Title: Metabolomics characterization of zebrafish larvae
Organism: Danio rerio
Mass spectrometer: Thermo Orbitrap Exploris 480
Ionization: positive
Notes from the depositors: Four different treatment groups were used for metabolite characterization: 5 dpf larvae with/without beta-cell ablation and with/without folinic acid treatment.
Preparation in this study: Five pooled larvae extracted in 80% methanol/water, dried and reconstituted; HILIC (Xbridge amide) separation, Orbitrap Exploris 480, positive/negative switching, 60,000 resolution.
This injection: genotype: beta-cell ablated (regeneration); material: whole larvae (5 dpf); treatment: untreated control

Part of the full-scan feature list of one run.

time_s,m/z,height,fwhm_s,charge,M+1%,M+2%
144,335.279,1.2e5,7,-,-,-
144,420.278,1.2e5,4,-,-,-
144,316.175,1.1e5,13,-,-,-
144,386.254,1.1e5,10,-,-,-
144,480.157,1.1e5,7,-,-,-
144,354.285,1.1e5,9,-,-,-
144,590.390,1.0e5,5,-,-,-
144,251.128,1.0e5,14,-,-,-
144,235.133,9.9e4,12,-,-,-
144,295.154,9.8e4,12,-,-,-
144,351.216,9.4e4,9,-,-,-
144,374.217,9.2e4,15,-,-,-
144,163.112,9.1e4,12,-,-,-
144,300.110,8.4e4,3,-,-,-
144,304.212,8.4e4,5,-,-,-
144,299.103,7.5e4,3,-,-,-
144,181.086,7.5e4,8,-,-,-
145,884.537,5.6e5,16,-,-,-
145,301.119,1.7e5,8,-,-,-
145,832.512,1.6e5,6,1,59,-
145,336.148,8.1e4,9,-,-,-
146,200.164,6.9e5,5,1,11,-
146,664.463,6.1e5,5,1,38,-
146,272.149,4.3e5,8,-,-,-
146,278.142,4.1e5,5,-,-,-
146,654.332,4.0e5,7,1,38,-
146,316.212,3.9e5,4,-,-,-
146,239.164,3.4e5,10,1,17,-
146,528.411,3.3e5,4,1,33,-
146,484.384,3.2e5,5,1,30,-
146,281.175,2.9e5,15,-,-,-
146,269.138,2.8e5,7,-,-,-
146,227.128,2.8e5,10,-,-,-
146,440.358,2.6e5,7,-,-,-
146,308.153,2.2e5,5,-,-,-
146,288.181,2.0e5,7,-,-,-
146,352.306,1.9e5,8,-,-,-
146,310.168,1.9e5,7,-,-,-
146,260.149,1.8e5,5,-,-,-
146,356.073,1.8e5,4,-,-,-
146,637.306,1.7e5,5,1,41,-
146,430.280,1.7e5,5,-,-,-
146,213.112,1.6e5,8,-,-,-
146,322.295,1.6e5,5,-,-,-
146,244.154,1.6e5,10,-,-,-
146,221.154,1.6e5,10,-,-,-
146,332.207,1.5e5,10,-,-,-
146,207.138,1.4e5,8,-,-,-
146,366.195,1.4e5,5,-,-,-
146,243.159,1.4e5,10,-,-,-
146,257.175,1.4e5,10,-,-,-
146,305.269,1.4e5,4,-,-,-
146,297.170,1.3e5,14,-,-,-
146,242.175,1.3e5,7,-,-,-
146,212.165,1.2e5,7,-,-,-
146,216.159,1.2e5,5,-,-,-
146,260.186,1.2e5,5,-,-,-
146,409.133,1.1e5,4,-,-,-
146,183.138,1.1e5,9,-,-,-
146,663.454,1.0e5,42,-,-,-
146,153.091,1.0e5,12,-,-,-
146,195.101,1.0e5,11,-,-,-
146,634.416,1.0e5,3,-,-,-
146,370.295,1.0e5,9,-,-,-
146,296.152,9.3e4,12,-,-,-
146,558.421,9.2e4,7,-,-,-
146,335.102,9.0e4,5,-,-,-
146,265.143,8.9e4,17,-,-,-
146,244.227,8.8e4,3,-,-,-
146,764.554,8.8e4,9,-,-,-
146,414.322,8.5e4,5,-,-,-
146,227.201,8.4e4,6,-,-,-
146,257.138,8.2e4,8,-,-,-
146,230.139,8.1e4,14,-,-,-
146,225.112,7.9e4,5,-,-,-
146,262.180,7.5e4,5,-,-,-
146,205.122,7.4e4,10,-,-,-
146,366.322,7.3e4,5,-,-,-
147,280.264,6.3e5,8,1,21,-
147,292.158,5.8e5,4,-,-,-
147,442.338,4.0e5,3,1,25,-
147,230.211,3.9e5,3,-,-,-
147,324.238,3.8e5,4,-,-,-
147,708.489,3.7e5,5,1,44,-
147,446.095,3.7e5,5,1,18,-
147,572.437,2.7e5,4,1,32,-
147,263.164,2.6e5,8,-,-,-
147,230.048,2.5e5,3,-,-,-
147,165.091,2.5e5,16,-,-,-
147,255.123,2.4e5,8,-,-,-
147,208.170,2.3e5,6,-,-,-
147,752.515,2.3e5,3,1,47,-
147,500.380,2.3e5,5,-,-,-
147,616.463,2.2e5,4,1,34,-
147,318.191,2.1e5,12,-,-,-
147,290.196,1.9e5,7,-,-,-
147,211.133,1.8e5,14,-,-,-
147,271.154,1.8e5,8,-,-,-
147,225.148,1.6e5,13,-,-,-
147,660.490,1.4e5,5,-,-,-
147,179.107,1.4e5,12,-,-,-
147,304.175,1.4e5,14,-,-,-
147,796.542,1.3e5,4,-,-,-
147,254.248,1.3e5,7,-,-,-
147,283.154,1.3e5,15,-,-,-
147,264.196,1.2e5,8,-,-,-
147,285.170,1.2e5,14,-,-,-
147,360.239,1.2e5,14,-,-,-
147,364.178,1.1e5,3,-,-,-
147,240.159,1.1e5,3,-,-,-
147,344.134,1.1e5,3,-,-,-
147,198.149,1.1e5,9,-,-,-
147,346.222,9.9e4,18,-,-,-
147,169.122,9.7e4,14,-,-,-
147,428.231,9.5e4,5,-,-,-
147,263.237,9.5e4,10,-,-,-
147,177.127,9.2e4,11,-,-,-
147,508.233,9.1e4,5,-,-,-
147,346.187,8.4e4,15,-,-,-
147,319.193,8.3e4,5,-,-,-
147,288.254,8.3e4,7,-,-,-
147,151.112,7.3e4,14,-,-,-
147,313.085,2.0e5,5,-,-,-
147,359.236,2.0e5,7,-,-,-
147,517.331,1.7e5,5,-,-,-
147,202.144,1.5e5,7,-,-,-
147,180.102,1.2e5,5,-,-,-
148,782.497,2.0e5,5,1,55,-
148,163.133,2.0e5,10,-,-,-
148,620.365,1.2e5,4,-,-,-
148,464.283,9.6e4,5,-,-,-
149,319.284,1.4e5,8,-,-,-
149,152.040,9.3e4,5,-,-,-
149,319.068,2.8e5,5,-,-,-
149,304.081,1.9e5,5,-,-,-
149,254.212,1.4e5,8,-,-,-
149,272.222,1.2e5,4,-,-,-
149,830.495,1.1e5,5,-,-,-
149,93.057,1.0e5,4,-,-,-
149,207.159,9.3e4,5,-,-,-
149,371.004,7.9e4,12,-,-,-
149,252.109,7.8e4,18,-,-,-
150,151.033,6.5e5,5,-,-,-
150,255.997,5.2e5,16,-,-,-
150,77.039,5.2e5,3,-,-,-
150,468.390,5.2e5,5,1,21,-
150,274.111,4.9e5,4,-,-,-
150,290.160,4.6e5,5,-,-,-
150,303.073,4.4e5,5,-,-,-
150,424.364,4.2e5,7,1,22,-
150,512.416,4.2e5,6,1,29,-
150,898.544,3.9e5,5,1,59,-
150,380.337,3.6e5,7,1,23,-
150,97.065,3.6e5,3,-,-,-
150,336.311,3.5e5,4,-,-,-
150,168.035,3.0e5,5,-,-,-
150,249.170,2.6e5,5,-,-,-
150,193.101,2.5e5,5,-,-,-
150,367.269,2.4e5,5,-,-,-
150,791.675,2.4e5,11,-,-,-
150,185.038,2.0e5,5,-,-,-
150,293.150,1.9e5,6,-,-,-
150,274.201,1.9e5,12,-,-,-
150,290.142,1.9e5,12,-,-,-
150,223.133,1.8e5,16,-,-,-
150,336.202,1.8e5,5,-,-,-
150,201.015,1.8e5,5,-,-,-
150,285.080,1.8e5,4,-,-,-
150,524.228,1.7e5,4,-,-,-
150,621.488,1.6e5,5,1,50,-
150,198.185,1.6e5,4,-,-,-
150,112.051,1.6e5,3,-,-,-
150,121.076,1.5e5,3,-,-,-
150,474.306,1.4e5,3,-,-,-
150,389.251,1.4e5,3,-,-,-
150,301.165,1.4e5,3,-,-,-
150,109.101,1.4e5,5,-,-,-
150,241.143,1.3e5,16,-,-,-
150,262.165,1.3e5,3,-,-,-
150,390.249,1.3e5,2,-,-,-
150,294.154,1.3e5,8,-,-,-
150,340.233,1.3e5,7,-,-,-
150,229.143,1.3e5,7,-,-,-
150,77.038,1.2e5,5,-,-,-
150,119.060,1.2e5,5,-,-,-
150,115.075,1.1e5,12,-,-,-
150,540.259,9.9e4,5,-,-,-
150,343.259,9.3e4,5,-,-,-
150,647.502,9.2e4,5,-,-,-
150,213.148,9.0e4,16,-,-,-
150,840.569,9.0e4,5,-,-,-
150,394.353,8.6e4,7,-,-,-
150,428.321,8.6e4,3,-,-,-
151,556.442,3.1e5,7,1,34,-
151,366.003,1.7e5,7,-,-,-
151,251.139,1.6e5,5,-,-,-
151,155.106,1.6e5,12,-,-,-
151,599.625,1.6e5,12,-,-,-
151,331.129,1.4e5,3,-,-,-
151,790.672,1.4e5,12,-,-,-
151,792.517,1.2e5,7,-,-,-
151,789.664,1.2e5,22,-,-,-
151,350.327,1.1e5,12,-,-,-
151,784.511,1.0e5,3,-,-,-
151,89.835,1.0e5,7,-,-,-
151,409.245,1.0e5,4,-,-,-
151,363.310,9.8e4,9,-,-,-
151,598.621,9.0e4,10,-,-,-
151,276.126,7.5e4,10,-,-,-
151,889.651,9.0e4,23,-,-,-
152,358.089,4.0e5,5,1,18,-
152,806.569,3.4e5,6,1,53,-
152,455.051,2.9e5,5,1,21,-
152,600.469,2.4e5,7,1,27,-
152,113.096,1.9e5,7,-,-,-
153,857.517,4.1e5,7,1,50,-
153,649.520,2.7e5,8,1,50,-
153,644.495,2.0e5,9,1,30,-
153,688.521,1.6e5,7,1,29,-
153,518.333,1.6e5,7,-,-,-
153,100.063,9.9e4,6,-,-,-
153,135.055,9.9e4,4,-,-,-
153,326.254,5.8e5,6,1,16,-
153,183.101,1.6e5,19,-,-,-
153,438.379,9.8e4,12,-,-,-
153,210.103,9.2e4,5,-,-,-
153,324.993,9.1e4,6,-,-,-
154,87.625,1.7e5,7,-,-,-
154,345.220,1.2e5,8,-,-,-
154,482.405,9.4e4,10,-,-,-
154,202.180,9.0e4,14,-,-,-
155,822.528,3.7e5,10,1,51,-
155,257.222,1.9e5,5,-,-,-
155,786.601,1.8e5,10,1,51,-
155,370.280,1.1e5,6,-,-,-
155,240.196,1.1e5,5,-,-,-
155,526.432,8.8e4,10,-,-,-
155,568.313,8.0e4,5,-,-,-
155,758.569,2.0e5,7,1,63,-
155,611.504,1.3e5,7,1,41,-
155,228.079,1.0e5,5,-,-,-
155,212.118,9.1e4,14,-,-,-
155,848.543,7.6e4,10,-,-,-
156,188.082,4.4e5,5,1,10,-
156,888.560,2.8e5,10,1,49,-
156,599.504,2.8e5,8,-,-,-
156,325.249,1.6e5,5,-,-,-
156,732.551,1.4e5,9,1,53,-
156,788.658,1.1e5,16,-,-,-
156,860.540,1.0e5,15,-,-,-
156,562.359,8.2e4,4,-,-,-
156,570.458,7.6e4,8,-,-,-
157,583.255,7.6e5,5,1,33,9
157,563.551,5.0e5,7,1,42,-
157,158.117,2.8e5,7,-,-,-
157,581.240,2.7e5,5,1,50,-
157,446.095,2.4e5,6,1,31,-
157,256.264,2.2e5,7,-,-,-
157,224.038,2.2e5,5,-,-,-
157,266.106,2.0e5,5,-,-,-
157,746.569,1.4e5,10,1,42,-
157,273.135,9.7e4,16,-,-,-
157,87.736,8.4e4,7,-,-,-
157,346.259,8.0e4,7,-,-,-
157,486.379,7.4e4,3,-,-,-
158,137.071,7.0e5,4,-,-,-
158,566.336,4.4e5,6,1,30,-
158,82.053,4.0e5,90,-,-,-
158,354.337,1.5e5,12,-,-,-
158,748.586,1.1e5,5,-,-,-
158,876.558,5.9e5,10,1,54,-
158,763.604,5.1e5,21,-,-,-
158,811.530,2.5e5,15,-,-,-
158,257.995,2.4e5,16,-,-,-
158,554.176,2.2e5,10,1,55,41
158,859.531,1.9e5,11,-,-,-
158,371.101,1.6e5,10,1,30,-
158,774.600,1.5e5,20,1,52,-
158,600.506,1.3e5,6,-,-,-
158,156.077,1.3e5,9,-,-,-
158,720.557,9.0e4,5,1,55,-
158,760.513,7.6e4,9,-,-,-
158,706.540,7.4e4,5,-,-,-
159,311.233,1.7e5,5,-,-,-
159,92.950,1.7e5,5,-,-,-
159,601.518,1.6e5,7,-,-,-
159,767.565,1.4e5,14,-,-,-
159,100.287,1.3e5,8,-,-,-
159,295.212,1.1e5,5,-,-,-
159,474.075,1.0e5,4,-,-,-
159,149.023,8.7e4,8,-,-,-
160,387.079,3.4e5,5,-,-,-
160,456.344,1.6e5,4,-,-,-
160,554.239,1.4e5,6,-,-,-
160,188.165,9.9e4,3,-,-,-
160,133.076,7.7e4,8,-,-,-
160,352.091,2.2e5,4,-,-,-
160,356.264,1.6e5,5,-,-,-
160,879.579,1.2e5,7,-,-,-
160,270.206,1.2e5,5,-,-,-
160,169.076,7.8e4,7,-,-,-
161,327.098,6.1e5,4,1,17,-
161,82.052,4.9e5,12,-,-,-
161,614.643,2.9e5,15,-,-,-
161,346.332,2.8e5,14,1,33,-
161,805.690,2.8e5,14,-,-,-
161,452.395,2.5e5,10,1,23,-
161,211.169,1.5e5,5,-,-,-
161,193.159,1.5e5,5,-,-,-
161,223.117,1.5e5,5,-,-,-
161,87.736,1.3e5,11,-,-,-
161,578.523,1.3e5,20,-,-,-
161,300.117,1.3e5,5,-,-,-
161,298.186,1.2e5,5,-,-,-
161,584.473,1.2e5,8,-,-,-
161,546.364,1.2e5,4,-,-,-
161,612.637,1.1e5,15,-,-,-
161,195.123,1.0e5,18,-,-,-
161,788.521,1.0e5,10,-,-,-
161,180.174,1.0e5,3,-,-,-
161,890.574,1.0e5,14,-,-,-
161,861.546,1.0e5,10,-,-,-
161,265.253,1.0e5,7,-,-,-
161,222.053,9.0e4,5,-,-,-
161,341.153,8.7e4,7,-,-,-
161,618.458,8.1e4,5,-,-,-
161,409.372,7.7e4,10,-,-,-
162,814.632,7.2e5,22,1,49,-
162,266.033,4.8e5,3,-,-,-
162,816.646,4.4e5,20,1,40,-
162,806.694,4.2e5,14,-,-,-
162,284.170,3.3e5,5,-,-,-
162,852.560,1.9e5,7,1,47,-
162,450.270,1.7e5,4,-,-,-
162,764.607,1.4e5,17,-,-,-
162,279.170,1.4e5,6,-,-,-
162,400.291,1.2e5,5,-,-,-
162,540.199,1.1e5,5,-,-,-
162,302.132,1.0e5,5,-,-,-
162,531.690,8.2e4,5,3,90,-
162,832.545,8.0e4,3,-,-,-
162,230.102,6.2e5,5,1,12,-
162,386.117,4.0e5,4,1,27,-
162,766.561,3.1e5,14,-,-,-
162,878.574,2.7e5,9,-,-,-
162,538.244,1.7e5,5,-,-,-
162,240.144,1.6e5,5,-,-,-
162,198.185,1.6e5,4,-,-,-
162,862.559,1.6e5,9,-,-,-
162,575.717,1.5e5,5,3,80,-
162,804.687,1.4e5,15,-,-,-
162,575.504,1.4e5,7,1,42,-
162,328.197,1.3e5,4,-,-,-
162,561.041,1.2e5,5,3,79,-
162,144.138,1.0e5,7,-,-,-
163,364.342,5.6e5,10,1,20,-
163,272.132,4.9e5,14,-,-,-
163,146.980,3.1e5,17,-,-,-
163,577.519,3.1e5,26,-,-,-
163,87.625,2.9e5,10,-,-,-
163,408.368,2.8e5,11,-,-,-
163,319.140,2.8e5,4,-,-,-
163,347.316,2.8e5,10,1,27,-
163,191.081,2.4e5,10,-,-,-
163,613.640,2.3e5,14,-,-,-
163,496.421,2.2e5,10,1,20,-
163,526.244,2.2e5,5,1,24,-
163,862.632,2.0e5,31,1,53,-
163,590.391,1.8e5,5,3,89,-
163,619.743,1.8e5,5,3,63,-
163,478.310,1.6e5,5,-,-,-
163,888.647,1.5e5,21,-,-,-
163,344.073,1.3e5,3,-,-,-
163,605.068,1.3e5,7,3,103,-
163,188.093,1.2e5,4,-,-,-
163,538.301,1.1e5,5,-,-,-
163,338.163,1.1e5,4,-,-,-
163,330.192,1.1e5,8,-,-,-
163,540.447,1.0e5,13,-,-,-
163,372.223,1.0e5,3,-,-,-
163,444.316,9.9e4,5,-,-,-
163,391.342,9.7e4,10,-,-,-
163,800.617,9.6e4,24,-,-,-
163,293.186,9.5e4,3,-,-,-
163,750.537,9.2e4,29,-,-,-
163,327.174,9.0e4,8,-,-,-
163,834.717,8.9e4,14,-,-,-
163,235.133,8.8e4,12,-,-,-
163,327.232,8.6e4,4,-,-,-
163,297.217,8.5e4,5,-,-,-
163,303.290,8.2e4,11,-,-,-
163,203.086,7.6e4,9,-,-,-
163,833.714,7.4e4,11,-,-,-
163,682.541,7.3e4,17,-,-,-
163,376.233,7.3e4,5,-,-,-
164,442.328,3.8e5,5,1,27,-
164,634.753,1.5e5,6,-,-,-
164,301.213,1.1e5,5,-,-,-
164,824.540,8.3e4,18,-,-,-
164,381.118,7.3e4,9,-,-,-
